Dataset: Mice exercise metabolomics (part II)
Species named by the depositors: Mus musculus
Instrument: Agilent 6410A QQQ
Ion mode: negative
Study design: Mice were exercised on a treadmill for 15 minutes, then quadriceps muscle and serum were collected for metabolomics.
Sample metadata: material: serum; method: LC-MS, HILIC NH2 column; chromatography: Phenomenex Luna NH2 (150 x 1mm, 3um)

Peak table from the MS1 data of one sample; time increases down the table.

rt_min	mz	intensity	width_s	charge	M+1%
7.41	59.022	1.2e3	4	-	-
7.41	199.180	8.2e2	4	-	-
7.41	594.968	8.0e2	16	-	-
7.41	314.915	7.1e2	4	-	-
7.43	193.064	2.0e3	4	-	-
7.43	330.928	1.7e3	4	-	-
7.43	325.032	1.3e3	5	-	-
7.46	194.989	7.6e2	7	-	-
7.48	336.897	9.2e2	13	-	-
7.49	806.988	1.8e3	4	-	-
7.49	705.992	1.6e3	4	-	-
7.49	1031.981	1.2e3	4	-	-
7.49	177.041	1.0e3	11	-	-
7.49	880.022	9.1e2	12	-	-
7.49	144.066	6.8e2	21	-	-
7.51	250.042	8.9e2	10	-	-
7.51	265.147	8.7e2	15	-	-
7.53	276.055	6.6e2	7	-	-
7.54	194.906	1.6e3	59	-	-
7.54	209.934	9.8e2	15	-	-
7.54	199.170	9.8e2	6	-	-
7.54	234.004	8.2e2	38	-	-
7.54	427.264	7.8e2	5	-	-
7.54	136.937	7.7e2	28	-	-
7.56	176.046	2.1e3	51	-	-
7.56	330.975	1.2e3	47	-	-
7.56	444.973	6.9e2	14	-	-
7.58	339.037	1.0e3	9	-	-
7.58	332.918	9.1e2	27	-	-
7.59	276.051	8.3e2	9	-	-
7.59	92.928	6.7e2	39	-	-
7.61	263.056	1.8e3	55	-	-
7.61	334.149	7.5e2	17	-	-
7.63	141.016	1.9e3	12	-	-
7.63	259.919	6.9e2	15	-	-
7.64	235.181	1.5e3	37	-	-
7.64	417.072	1.4e3	47	-	-
7.64	429.258	6.9e2	9	-	-
7.66	262.063	8.1e2	34	-	-
7.66	288.067	6.9e2	10	-	-
7.68	171.139	2.1e3	53	-	-
7.68	330.080	8.9e2	13	-	-
7.71	274.053	1.7e3	23	-	-
7.73	143.109	2.2e3	206	-	-
7.73	199.173	1.1e3	24	-	-
7.73	234.924	8.7e2	44	-	-
7.73	336.899	8.0e2	7	-	-
7.73	195.034	6.9e2	52	-	-
7.73	194.987	6.7e2	16	-	-
7.73	259.924	6.7e2	10	-	-
7.76	284.266	7.2e2	10	-	-
7.76	327.016	6.9e2	12	-	-
7.78	288.070	7.0e2	8	-	-
7.79	280.986	1.1e3	18	-	-
7.83	345.088	1.2e3	26	-	-
7.83	494.969	8.6e2	29	-	-
7.84	325.024	1.1e3	9	-	-
7.84	271.158	1.1e3	50	-	-
7.84	241.216	7.2e2	18	-	-
7.86	208.072	1.8e3	137	-	-
7.86	209.067	9.2e2	29	-	-
7.86	259.921	7.4e2	34	-	-
7.86	544.963	7.2e2	8	-	-
7.88	250.044	8.0e2	24	-	-
7.88	257.925	7.8e2	70	-	-
7.88	265.148	7.7e2	30	-	-
7.89	594.961	7.5e2	29	-	-
7.89	530.966	6.6e2	26	-	-
7.91	228.161	2.2e3	11	-	-
7.94	195.811	2.2e3	36	-	-
7.94	227.203	1.4e3	70	-	-
7.94	444.976	8.3e2	33	-	-
7.94	334.148	6.7e2	22	-	-
7.96	209.935	1.1e3	27	-	-
7.98	694.957	9.8e2	117	-	-
7.98	177.043	9.7e2	45	-	-
7.98	336.898	9.1e2	65	-	-
7.98	365.031	7.4e2	71	-	-
7.99	544.967	9.3e2	44	-	-
8.01	185.155	6.7e2	24	-	-
8.03	129.092	1.2e3	84	-	-
8.03	287.912	7.4e2	27	-	-
8.06	271.087	1.0e3	91	-	-
8.06	314.907	8.3e2	49	-	-
8.06	135.971	7.0e2	40	-	-
8.08	280.983	1.2e3	48	-	-
8.11	250.037	1.2e3	7	-	-
8.11	275.102	9.3e2	9	-	-
8.11	430.976	7.1e2	7	-	-
8.14	280.986	1.0e3	10	-	-
8.14	185.157	7.8e2	12	-	-
8.16	241.220	8.8e2	23	-	-
8.18	211.065	8.5e2	27	-	-
8.19	276.051	7.9e2	64	-	-
8.19	262.066	7.7e2	14	-	-
8.19	225.082	6.5e2	19	-	-
8.21	330.082	9.8e2	31	-	-
8.21	494.970	9.2e2	67	-	-
8.23	256.237	1.6e3	16	-	-
8.24	141.018	2.1e3	44	-	-
